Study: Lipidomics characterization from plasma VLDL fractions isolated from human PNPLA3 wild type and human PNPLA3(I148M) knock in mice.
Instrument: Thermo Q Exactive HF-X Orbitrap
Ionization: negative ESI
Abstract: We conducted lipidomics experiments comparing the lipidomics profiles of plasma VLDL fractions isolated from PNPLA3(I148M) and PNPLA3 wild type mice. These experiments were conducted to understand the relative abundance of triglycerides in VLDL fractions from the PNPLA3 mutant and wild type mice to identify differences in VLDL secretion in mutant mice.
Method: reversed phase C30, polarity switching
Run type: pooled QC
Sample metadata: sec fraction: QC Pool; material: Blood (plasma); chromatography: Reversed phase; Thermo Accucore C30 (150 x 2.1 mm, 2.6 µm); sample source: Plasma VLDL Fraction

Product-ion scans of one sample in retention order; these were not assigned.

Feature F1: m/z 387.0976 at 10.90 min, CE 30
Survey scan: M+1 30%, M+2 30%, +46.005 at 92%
[172.0884, 39]; [165.0404, 100]; [150.0260, 43]; [143.1058, 47]; [131.0701, 43]; [65.9516, 41]; [57.9547, 39]

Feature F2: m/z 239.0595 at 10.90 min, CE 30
[223.0280, 100]; [210.7654, 3]; [91.0210, 5]

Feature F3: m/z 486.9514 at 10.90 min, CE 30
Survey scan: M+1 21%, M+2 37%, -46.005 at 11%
[276.3394, 94]; [136.8868, 95]; [107.0446, 93]; [93.1245, 100]; [82.9413, 90]

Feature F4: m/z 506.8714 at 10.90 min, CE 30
[403.8559, 78]; [352.8087, 80]; [308.2664, 82]; [245.2531, 81]; [221.2072, 100]; [190.7713, 82]; [101.1058, 79]; [78.9958, 94]; [68.9662, 87]; [51.0234, 85]

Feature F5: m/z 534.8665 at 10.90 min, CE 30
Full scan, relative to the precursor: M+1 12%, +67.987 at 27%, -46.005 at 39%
[436.3053, 8]; [302.6012, 26]; [231.6112, 6]; [210.6652, 100]; [171.1601, 8]; [162.6871, 8]; [115.5101, 6]; [93.0973, 6]; [88.5980, 6]

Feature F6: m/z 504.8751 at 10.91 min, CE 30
[366.7521, 100]; [253.1118, 91]; [245.1278, 75]; [182.1600, 73]; [138.8954, 80]; [105.0042, 74]

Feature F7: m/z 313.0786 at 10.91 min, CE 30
[297.0471, 5]; [93.0002, 3]; [91.0210, 100]; [74.9897, 6]

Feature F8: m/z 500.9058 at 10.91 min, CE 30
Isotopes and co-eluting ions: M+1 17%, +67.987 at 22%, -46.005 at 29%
[451.8506, 85]; [384.9115, 95]; [234.0396, 100]; [200.1477, 75]; [166.8915, 82]; [107.9981, 79]

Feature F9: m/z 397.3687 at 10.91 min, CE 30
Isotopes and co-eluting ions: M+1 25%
[397.3696, 80]; [364.2540, 10]; [360.1684, 11]; [351.3636, 14]; [256.8916, 12]; [162.1602, 10]; [95.0292, 10]; [75.9960, 10]; [59.0127, 100]; [52.8953, 9]

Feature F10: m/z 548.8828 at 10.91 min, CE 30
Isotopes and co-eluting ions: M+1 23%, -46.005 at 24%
[319.0277, 28]; [302.5945, 53]; [214.5577, 100]; [214.5461, 60]; [210.4581, 51]; [210.4380, 50]; [210.4327, 49]; [105.3222, 31]; [64.2896, 25]; [62.4496, 31]

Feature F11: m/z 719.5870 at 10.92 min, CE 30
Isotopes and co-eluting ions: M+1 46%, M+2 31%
[557.9120, 100]; [523.8499, 96]; [352.9334, 91]; [224.0947, 97]; [203.7745, 97]; [131.0171, 90]

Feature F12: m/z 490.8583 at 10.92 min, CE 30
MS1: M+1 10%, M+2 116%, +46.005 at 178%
[302.5925, 100]; [259.6267, 17]; [242.3060, 22]; [63.4356, 21]; [61.5329, 19]; [59.5235, 18]; [54.8509, 17]; [51.4031, 19]

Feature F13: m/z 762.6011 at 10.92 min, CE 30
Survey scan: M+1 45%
[700.4941, 14]; [511.2131, 7]; [427.3661, 8]; [327.2330, 12]; [283.2431, 14]; [259.7336, 8]; [255.2326, 43]; [223.8824, 8]; [69.9567, 8]; [61.9872, 100]

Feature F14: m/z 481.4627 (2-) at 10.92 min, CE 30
[921.6926, 6]; [860.8790, 6]; [481.4623, 100]; [451.4526, 15]; [417.1961, 6]; [409.3127, 11]; [302.5993, 25]; [253.2835, 6]; [210.3268, 59]; [210.3139, 20]

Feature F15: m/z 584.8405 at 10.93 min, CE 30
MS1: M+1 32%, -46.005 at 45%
[408.7598, 90]; [386.6841, 82]; [373.1242, 81]; [257.0116, 100]; [158.9749, 81]; [132.0875, 82]; [90.9693, 81]; [86.9919, 69]; [70.9604, 90]

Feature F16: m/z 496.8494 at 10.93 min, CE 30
[481.4099, 10]; [229.1723, 9]; [228.9037, 9]; [226.8573, 10]; [210.8019, 19]; [210.7883, 100]; [210.7789, 15]; [135.0537, 9]; [86.0014, 9]; [59.0128, 14]

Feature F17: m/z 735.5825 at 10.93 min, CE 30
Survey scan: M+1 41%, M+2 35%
[611.0078, 96]; [525.3694, 100]; [520.0895, 89]; [369.4025, 92]; [303.0974, 91]; [292.6934, 80]; [234.9812, 89]

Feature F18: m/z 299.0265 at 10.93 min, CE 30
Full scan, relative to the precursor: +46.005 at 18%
[299.0263, 100]; [283.0113, 16]; [282.9949, 77]; [266.9810, 10]; [211.2336, 59]; [211.2206, 44]; [177.1361, 9]; [162.1453, 9]; [70.0474, 8]; [52.0276, 10]

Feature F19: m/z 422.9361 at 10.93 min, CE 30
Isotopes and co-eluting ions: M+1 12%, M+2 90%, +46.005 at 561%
[203.9621, 100]; [89.0329, 88]

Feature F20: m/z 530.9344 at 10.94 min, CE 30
[523.3898, 100]; [477.0122, 98]; [429.4741, 84]; [272.8730, 86]; [148.0930, 88]; [130.1507, 77]; [128.9144, 89]; [95.9316, 82]

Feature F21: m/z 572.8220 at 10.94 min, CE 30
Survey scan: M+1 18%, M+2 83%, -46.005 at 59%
[486.5642, 11]; [409.1752, 10]; [381.1967, 13]; [308.9092, 11]; [272.0623, 11]; [211.0352, 23]; [211.0217, 100]; [211.0126, 16]; [162.1375, 12]; [122.8618, 14]

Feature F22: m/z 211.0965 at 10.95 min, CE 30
[167.1075, 41]; [151.0053, 78]; [150.9880, 79]; [112.9846, 100]

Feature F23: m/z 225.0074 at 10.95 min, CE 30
[225.0074, 100]; [208.9760, 15]; [195.8697, 3]; [163.0444, 3]; [160.1243, 3]

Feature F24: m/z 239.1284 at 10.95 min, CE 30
[223.0280, 100]; [91.0210, 6]

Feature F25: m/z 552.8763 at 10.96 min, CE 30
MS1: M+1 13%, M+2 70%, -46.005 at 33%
[487.5804, 100]; [376.9885, 88]; [202.1033, 79]; [189.0601, 73]; [147.0592, 80]; [104.0639, 74]; [80.0820, 73]; [57.9687, 67]; [51.0187, 66]

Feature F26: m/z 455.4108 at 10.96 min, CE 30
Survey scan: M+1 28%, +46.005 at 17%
[455.4103, 100]; [335.1254, 14]; [303.8059, 9]; [287.2771, 10]; [246.0706, 10]; [214.7468, 10]; [162.1297, 13]; [67.0303, 10]; [61.9833, 9]; [59.0127, 19]

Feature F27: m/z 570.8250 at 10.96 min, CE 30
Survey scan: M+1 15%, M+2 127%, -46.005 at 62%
[526.9931, 84]; [521.4789, 98]; [235.2645, 89]; [216.9511, 88]; [162.2008, 82]; [114.8866, 100]; [99.9132, 90]; [81.8926, 89]; [62.0147, 99]; [57.9983, 88]

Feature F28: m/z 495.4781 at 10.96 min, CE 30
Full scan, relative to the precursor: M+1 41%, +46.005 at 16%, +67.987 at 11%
[495.4786, 82]; [482.8310, 22]; [465.4682, 41]; [463.9419, 19]; [451.4514, 51]; [415.9839, 22]; [218.8232, 22]; [168.9570, 19]; [59.0127, 100]; [55.0581, 19]

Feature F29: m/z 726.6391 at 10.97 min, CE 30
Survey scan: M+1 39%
[649.1820, 11]; [640.0212, 10]; [573.3783, 10]; [273.7170, 13]; [264.9188, 10]; [108.8847, 10]; [97.8717, 9]; [74.8777, 9]; [61.9872, 100]; [57.9328, 9]

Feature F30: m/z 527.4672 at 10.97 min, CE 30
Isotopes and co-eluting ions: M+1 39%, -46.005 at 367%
[527.4675, 100]; [424.1161, 15]; [318.9673, 19]; [93.0168, 61]; [83.8781, 18]; [66.0510, 14]; [51.9023, 15]

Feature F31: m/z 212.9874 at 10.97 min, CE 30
[211.1519, 32]; [211.1392, 21]; [211.1303, 5]; [169.1226, 9]; [168.9886, 60]; [166.9933, 5]; [128.0092, 100]; [118.9232, 10]; [112.9846, 8]; [57.9025, 5]

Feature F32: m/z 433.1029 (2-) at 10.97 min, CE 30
[849.4386, 26]; [503.0286, 28]; [461.3707, 26]; [368.9992, 27]; [311.1694, 26]; [302.6077, 30]; [214.5575, 51]; [214.5462, 63]; [211.1331, 55]; [165.0402, 100]

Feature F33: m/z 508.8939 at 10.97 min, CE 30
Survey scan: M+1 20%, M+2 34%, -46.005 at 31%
[362.8583, 8]; [299.1114, 8]; [290.2637, 9]; [232.1449, 9]; [210.8540, 100]; [137.0758, 7]; [134.0072, 7]; [108.0820, 8]; [96.0118, 7]; [59.0128, 11]

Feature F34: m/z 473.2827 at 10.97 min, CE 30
[473.2827, 100]; [305.0437, 5]; [279.0165, 5]; [222.9961, 4]; [213.0466, 5]; [211.2656, 4]; [188.9524, 4]; [95.0707, 5]; [55.9342, 5]

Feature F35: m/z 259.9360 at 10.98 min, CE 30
[259.9361, 100]; [246.2945, 6]; [246.1221, 6]; [226.1944, 8]; [195.7787, 6]; [162.1604, 7]; [90.0000, 6]

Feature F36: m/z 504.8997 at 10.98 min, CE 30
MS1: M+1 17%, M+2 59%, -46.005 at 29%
[394.3429, 77]; [227.8582, 74]; [162.1572, 100]; [125.9031, 75]; [122.8778, 77]

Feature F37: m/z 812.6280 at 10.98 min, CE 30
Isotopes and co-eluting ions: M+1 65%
[595.8706, 12]; [535.2539, 11]; [301.7874, 10]; [271.8050, 11]; [253.9809, 11]; [211.1540, 53]; [211.1414, 55]; [211.1326, 14]; [128.0093, 100]; [91.1003, 10]

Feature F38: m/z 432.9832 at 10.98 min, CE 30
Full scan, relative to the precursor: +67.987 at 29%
[306.3091, 32]; [262.9079, 27]; [165.0401, 100]; [51.0386, 24]

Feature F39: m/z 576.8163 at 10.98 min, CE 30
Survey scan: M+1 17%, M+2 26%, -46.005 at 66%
[473.3779, 95]; [385.1260, 100]; [196.7675, 92]; [98.9017, 91]; [52.9784, 90]

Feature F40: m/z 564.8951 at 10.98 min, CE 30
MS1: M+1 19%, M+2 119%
[551.7992, 84]; [538.4967, 100]; [524.4510, 96]; [461.7990, 83]; [326.9548, 84]; [256.0010, 82]; [219.8339, 88]; [63.0422, 71]

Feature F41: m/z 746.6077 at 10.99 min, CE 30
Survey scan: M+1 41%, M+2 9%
[701.2898, 6]; [566.9965, 3]; [442.1953, 3]; [314.9342, 3]; [291.6823, 3]; [152.1335, 3]; [105.0690, 3]; [75.8726, 2]; [61.9872, 100]

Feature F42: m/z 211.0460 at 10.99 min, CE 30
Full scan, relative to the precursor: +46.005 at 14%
[207.7661, 36]; [184.2242, 33]; [151.0056, 86]; [150.9882, 100]; [141.8928, 33]; [112.9848, 69]; [63.0503, 33]

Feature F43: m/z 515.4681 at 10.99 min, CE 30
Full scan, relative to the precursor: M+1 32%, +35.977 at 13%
[469.9237, 100]; [330.1756, 95]; [279.9474, 90]; [268.3145, 91]; [152.1849, 90]; [63.8948, 97]

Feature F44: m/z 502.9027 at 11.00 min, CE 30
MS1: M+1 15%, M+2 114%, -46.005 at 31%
[498.3079, 9]; [443.4911, 8]; [368.2531, 9]; [210.8948, 100]; [148.8868, 10]

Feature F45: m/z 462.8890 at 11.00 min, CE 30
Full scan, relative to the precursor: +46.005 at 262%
[436.9953, 22]; [326.8707, 24]; [305.9649, 25]; [261.1884, 26]; [256.2708, 21]; [255.2170, 21]; [252.9060, 23]; [214.7724, 100]; [52.0652, 22]; [52.0076, 22]

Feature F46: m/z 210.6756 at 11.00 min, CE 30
[193.1248, 45]; [167.1071, 69]; [150.9883, 87]; [112.9848, 100]; [57.9893, 45]

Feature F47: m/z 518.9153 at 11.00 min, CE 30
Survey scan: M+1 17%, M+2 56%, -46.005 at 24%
[449.8247, 91]; [434.1742, 100]; [408.0398, 89]; [402.3060, 90]; [310.9911, 100]; [191.0174, 89]; [151.0138, 90]; [61.9786, 96]

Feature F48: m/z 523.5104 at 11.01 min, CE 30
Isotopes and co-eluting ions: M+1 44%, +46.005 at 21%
[523.5088, 100]; [288.0506, 29]; [214.0083, 31]; [212.2034, 34]; [163.0981, 31]; [96.1331, 31]; [59.0127, 66]

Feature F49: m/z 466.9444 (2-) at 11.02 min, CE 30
[783.2704, 18]; [702.1480, 18]; [489.9684, 20]; [437.4359, 41]; [423.4217, 94]; [302.5994, 28]; [264.2860, 18]; [233.7428, 19]; [213.5050, 100]; [87.0440, 33]

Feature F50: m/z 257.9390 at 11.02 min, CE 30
[257.9391, 100]; [252.1917, 2]; [231.8539, 2]; [190.9426, 2]; [128.0093, 5]; [110.1070, 2]; [80.9877, 2]; [73.9978, 2]; [54.9070, 2]; [54.9055, 2]

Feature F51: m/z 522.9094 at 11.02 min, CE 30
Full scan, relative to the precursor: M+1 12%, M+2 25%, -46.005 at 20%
[419.9679, 83]; [338.2832, 90]; [324.2858, 100]; [63.0000, 63]

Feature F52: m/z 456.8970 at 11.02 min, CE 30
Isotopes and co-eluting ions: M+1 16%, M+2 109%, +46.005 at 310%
[452.8297, 13]; [375.1517, 11]; [321.9918, 13]; [308.3091, 14]; [281.0934, 12]; [281.0657, 14]; [212.1223, 100]; [162.0937, 11]; [73.0585, 12]

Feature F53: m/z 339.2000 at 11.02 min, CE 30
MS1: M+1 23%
[339.2000, 100]; [295.9567, 5]; [284.7062, 5]; [213.8726, 5]; [211.8783, 39]; [84.8694, 4]

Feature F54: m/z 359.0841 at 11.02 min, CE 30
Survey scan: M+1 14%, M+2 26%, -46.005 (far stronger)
[210.9812, 100]; [187.8600, 8]; [172.1372, 9]; [162.0887, 10]; [123.9138, 8]; [118.9897, 9]; [91.0210, 57]; [58.9350, 7]

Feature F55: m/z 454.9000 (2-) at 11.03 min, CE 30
[768.1692, 34]; [534.1880, 32]; [441.6574, 31]; [440.4029, 31]; [302.5977, 67]; [214.5576, 63]; [214.5459, 100]; [210.9851, 42]; [210.9592, 61]; [177.1993, 31]

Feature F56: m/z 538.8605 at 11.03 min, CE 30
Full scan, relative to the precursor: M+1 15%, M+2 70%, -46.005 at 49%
[453.3901, 92]; [307.7678, 100]; [232.8669, 90]; [189.2328, 94]; [81.8888, 87]

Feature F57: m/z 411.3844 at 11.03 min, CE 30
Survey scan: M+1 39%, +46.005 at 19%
[411.3845, 100]; [392.1497, 8]; [381.3745, 47]; [372.9149, 9]; [365.3799, 9]; [155.9241, 10]; [151.1948, 10]; [60.0918, 9]; [59.0127, 35]

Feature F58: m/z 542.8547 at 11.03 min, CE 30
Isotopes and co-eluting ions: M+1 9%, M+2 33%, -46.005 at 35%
[446.2106, 88]; [327.1239, 94]; [260.7145, 95]; [207.0676, 96]; [144.9279, 84]; [100.0879, 100]; [73.9933, 99]

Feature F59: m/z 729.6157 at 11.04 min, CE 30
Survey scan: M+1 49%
[683.6109, 100]; [452.5102, 61]; [408.7620, 62]; [198.9570, 66]; [162.0690, 58]; [108.1049, 58]; [90.9318, 62]; [80.0003, 62]; [70.8967, 62]; [50.9291, 56]

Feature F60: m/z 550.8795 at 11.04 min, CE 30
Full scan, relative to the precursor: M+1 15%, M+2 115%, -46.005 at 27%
[498.8274, 100]; [411.3435, 90]; [395.1224, 88]; [161.8687, 75]; [124.0486, 71]; [80.8752, 74]; [78.8699, 80]; [57.0716, 83]
